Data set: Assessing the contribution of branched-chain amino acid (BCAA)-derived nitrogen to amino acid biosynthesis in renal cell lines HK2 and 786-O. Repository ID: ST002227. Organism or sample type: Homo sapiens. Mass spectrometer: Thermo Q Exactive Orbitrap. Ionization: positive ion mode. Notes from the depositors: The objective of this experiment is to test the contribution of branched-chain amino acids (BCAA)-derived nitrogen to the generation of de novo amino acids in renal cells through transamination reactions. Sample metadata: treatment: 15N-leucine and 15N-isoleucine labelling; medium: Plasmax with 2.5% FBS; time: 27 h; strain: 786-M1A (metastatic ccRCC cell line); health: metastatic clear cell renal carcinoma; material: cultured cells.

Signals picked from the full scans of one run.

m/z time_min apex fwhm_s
621.815 13.86 6.8e5 9
93.056 13.86 4.7e5 8
706.079 13.86 2.7e5 13
718.054 13.86 2.5e5 10
372.064 13.86 1.6e5 4
94.065 13.88 6.6e5 18
618.443 13.88 3.0e5 8
716.635 13.88 2.4e5 21
106.028 13.88 2.3e5 20
92.048 13.88 1.9e5 13
186.911 13.88 1.7e5 15
715.886 13.90 7.0e5 22
133.076 13.90 2.0e5 15
331.010 13.90 1.2e5 11
357.248 13.92 5.8e5 14
93.056 13.92 5.6e5 8
484.974 13.92 3.9e5 32
714.555 13.92 2.9e5 6
250.037 13.92 2.0e5 14
78.033 13.92 9.0e4 15
137.080 13.94 1.0e6 14
88.075 13.94 8.7e5 9
137.058 13.94 8.6e5 15
298.186 13.94 8.0e5 16
502.000 13.94 7.6e5 28
179.128 13.94 4.3e5 11
622.439 13.94 3.2e5 8
388.225 13.94 2.8e5 6
661.048 13.94 2.8e5 15
714.719 13.94 2.7e5 25
122.047 13.94 1.9e5 10
119.060 13.94 1.8e5 9
705.792 13.94 8.7e4 14
715.969 13.96 8.1e5 15
660.895 13.96 3.1e5 6
110.060 13.96 2.9e5 19
108.080 13.96 2.6e5 210
125.037 13.96 1.8e5 27
137.050 13.98 9.5e5 9
713.000 13.98 2.7e5 13
262.123 13.98 1.9e5 71
315.157 13.98 1.5e5 9
137.092 14.00 4.5e5 16
621.690 14.00 3.9e5 6
711.214 14.00 3.5e5 13
193.143 14.00 3.3e5 403
618.195 14.00 2.7e5 14
716.469 14.00 2.6e5 16
247.226 14.00 1.5e5 10
598.065 14.03 5.5e5 11
714.639 14.03 2.7e5 19
137.029 14.03 2.3e5 16
706.791 14.03 2.0e5 11
424.361 14.03 1.7e5 22
137.107 14.03 1.5e5 15
80.049 14.03 1.3e5 6
660.588 14.03 1.2e5 10
117.091 14.03 1.2e5 202
137.115 14.05 1.0e6 10
93.056 14.05 2.6e5 8
405.008 14.05 2.3e5 9
180.159 14.05 2.2e5 203
399.143 14.05 1.9e5 19
422.034 14.05 1.8e5 11
127.086 14.05 1.6e5 185
707.503 14.05 1.4e5 11
137.118 14.05 1.3e5 15
662.662 14.05 1.1e5 9
716.303 14.07 7.4e5 19
138.076 14.07 7.0e5 9
716.386 14.07 6.0e5 11
618.070 14.07 2.9e5 14
714.807 14.07 2.9e5 21
202.179 14.07 2.6e5 208
716.721 14.07 2.5e5 5
715.552 14.07 2.2e5 13
212.083 14.07 2.1e5 13
711.500 14.07 1.7e5 6
137.042 14.07 1.5e5 8
137.102 14.07 1.5e5 20
189.123 14.07 1.2e5 129
156.138 14.09 3.9e5 389
619.193 14.09 2.4e5 9
660.666 14.09 1.8e5 19
193.094 14.09 1.5e5 33
603.021 14.09 1.3e5 8
611.182 14.09 1.2e5 62
212.126 14.09 1.2e5 45
684.200 14.09 1.2e5 14
180.101 14.09 1.2e5 203
90.055 14.09 1.0e5 163
130.966 14.09 8.6e4 19
98.984 14.11 8.7e5 13
660.973 14.11 1.9e5 26
664.605 14.11 1.5e5 6
125.070 14.11 1.4e5 201
164.128 14.11 1.2e5 49
203.006 14.11 1.1e5 62
114.127 14.11 9.5e4 73
247.165 14.11 9.1e4 18
